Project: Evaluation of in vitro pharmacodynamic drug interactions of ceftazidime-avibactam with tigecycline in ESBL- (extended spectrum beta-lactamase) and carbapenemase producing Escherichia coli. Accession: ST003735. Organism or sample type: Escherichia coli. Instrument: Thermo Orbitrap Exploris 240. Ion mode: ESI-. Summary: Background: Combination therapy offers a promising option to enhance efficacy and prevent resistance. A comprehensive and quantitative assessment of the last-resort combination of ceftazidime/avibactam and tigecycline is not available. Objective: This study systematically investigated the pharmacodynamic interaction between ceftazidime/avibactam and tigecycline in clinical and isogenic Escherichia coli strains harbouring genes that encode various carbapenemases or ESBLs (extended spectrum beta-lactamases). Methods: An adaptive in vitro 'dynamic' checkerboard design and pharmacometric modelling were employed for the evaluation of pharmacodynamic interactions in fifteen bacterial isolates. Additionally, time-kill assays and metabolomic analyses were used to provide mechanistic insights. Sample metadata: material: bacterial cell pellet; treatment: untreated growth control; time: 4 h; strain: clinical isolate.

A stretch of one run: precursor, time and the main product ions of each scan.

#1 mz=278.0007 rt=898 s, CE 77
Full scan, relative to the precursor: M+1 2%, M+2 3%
No.,m/z,intensité
1,58.8800,962
2,98.3591,958
3,100.5288,942
4,169.7291,906
5,179.1985,999

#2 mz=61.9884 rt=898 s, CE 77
No.,m/z,intensité
1,45.9935,66
2,61.9885,999

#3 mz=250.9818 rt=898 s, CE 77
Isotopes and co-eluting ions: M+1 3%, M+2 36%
No.,m/z,intensité
1,68.9411,999
2,140.6917,939

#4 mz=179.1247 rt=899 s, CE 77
No.,m/z,intensité
1,57.2609,140
2,95.5670,148
3,136.0999,999

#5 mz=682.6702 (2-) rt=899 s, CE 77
No.,m/z,intensité
1,152.9954,885
2,313.1749,931
3,315.0448,937
4,320.0904,857
5,599.5472,999

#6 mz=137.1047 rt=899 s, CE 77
No.,m/z,intensité
1,47.0341,130
2,56.0469,112
3,99.9262,149
4,137.1051,999

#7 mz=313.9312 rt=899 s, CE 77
No.,m/z,intensité
1,55.9934,92
2,58.8890,81
3,61.9884,999
4,82.8707,89
5,128.1126,94
6,253.9493,93

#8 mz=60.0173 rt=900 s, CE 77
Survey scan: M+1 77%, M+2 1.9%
No.,m/z,intensité
1,60.0173,999

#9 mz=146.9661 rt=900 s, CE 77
No.,m/z,intensité
1,45.9936,60
2,61.9885,999

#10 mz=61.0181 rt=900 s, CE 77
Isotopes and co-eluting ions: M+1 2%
No.,m/z,intensité
1,61.0182,999

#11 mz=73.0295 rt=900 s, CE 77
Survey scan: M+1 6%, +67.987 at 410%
No.,m/z,intensité
1,60.6462,55
2,73.0296,999

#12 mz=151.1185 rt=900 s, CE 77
No.,m/z,intensité
1,78.3466,27
2,90.6570,28
3,105.7663,29
4,151.1187,999

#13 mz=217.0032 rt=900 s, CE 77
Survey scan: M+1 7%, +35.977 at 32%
No.,m/z,intensité
1,59.0140,999
2,119.0180,59
3,174.9925,289
4,217.0039,75

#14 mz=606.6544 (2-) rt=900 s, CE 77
No.,m/z,intensité
1,143.0686,837
2,158.9264,999
3,389.7584,828
4,425.6836,794
5,479.6588,857

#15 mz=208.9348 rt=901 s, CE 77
No.,m/z,intensité
1,49.6628,811
2,65.1393,999
3,74.0494,917
4,98.8386,879
5,138.5056,789

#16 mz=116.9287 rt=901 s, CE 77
No.,m/z,intensité
1,73.0297,94
2,93.9903,18
3,99.9260,331
4,116.9288,999

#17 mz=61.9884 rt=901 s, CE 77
No.,m/z,intensité
1,45.9935,71
2,61.9885,999

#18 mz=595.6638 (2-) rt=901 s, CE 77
No.,m/z,intensité
1,127.0508,105
2,128.0349,107
3,139.1613,98
4,145.0639,118
5,158.9259,999
6,176.9368,164
7,181.0996,112
8,207.0762,114
9,272.9589,384
10,273.4667,125
11,305.0185,118
12,323.0291,148
13,331.1627,110
14,371.9576,90
15,384.9872,482
16,402.9969,443
17,442.1945,373
18,460.2089,167
19,519.8559,99
20,550.1481,116
21,603.2661,699
22,788.3304,429
23,876.1357,101

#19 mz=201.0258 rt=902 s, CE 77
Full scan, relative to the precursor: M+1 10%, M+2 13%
No.,m/z,intensité
1,59.0140,999
2,116.3809,60
3,120.9997,63
4,154.4181,55
5,157.0359,100

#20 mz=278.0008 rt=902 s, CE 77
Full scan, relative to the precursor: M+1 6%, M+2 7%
No.,m/z,intensité
1,61.9886,999
2,125.8653,724
3,128.9948,694
4,209.1750,646

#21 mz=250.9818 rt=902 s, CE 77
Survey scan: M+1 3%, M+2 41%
No.,m/z,intensité
1,53.2338,846
2,84.6211,982
3,95.0222,999

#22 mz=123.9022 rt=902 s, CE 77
No.,m/z,intensité
1,50.7916,60
2,64.2560,79
3,64.6917,64
4,67.7421,62
5,101.7727,72
6,103.4480,70
7,115.2234,70
8,123.9023,999

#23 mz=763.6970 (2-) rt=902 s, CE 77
No.,m/z,intensité
1,152.9968,691
2,196.9826,310
3,394.8344,318
4,653.6650,999
5,704.6893,525
6,713.6898,651

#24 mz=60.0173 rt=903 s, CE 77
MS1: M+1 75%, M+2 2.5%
No.,m/z,intensité
1,60.0173,999

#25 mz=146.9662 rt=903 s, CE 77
No.,m/z,intensité
1,61.9885,999
2,94.6000,40
3,123.4509,43

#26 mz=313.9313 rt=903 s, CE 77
No.,m/z,intensité
1,61.9884,999
2,131.3790,124
3,131.5873,110
4,237.3460,105
5,260.3909,105
6,273.4585,110

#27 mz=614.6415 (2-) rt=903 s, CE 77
No.,m/z,intensité
1,197.0102,919
2,208.8170,871
3,223.3064,965
4,498.6890,999
5,762.7998,988

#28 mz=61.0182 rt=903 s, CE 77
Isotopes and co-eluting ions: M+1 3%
No.,m/z,intensité
1,60.9933,7
2,61.0182,999

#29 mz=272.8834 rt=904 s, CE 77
No.,m/z,intensité
1,69.0280,54
2,99.9262,380
3,116.9286,999
4,254.8755,60
5,272.8837,83

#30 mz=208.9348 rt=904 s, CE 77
No.,m/z,intensité
1,48.5587,819
2,95.7685,999
3,103.3703,718
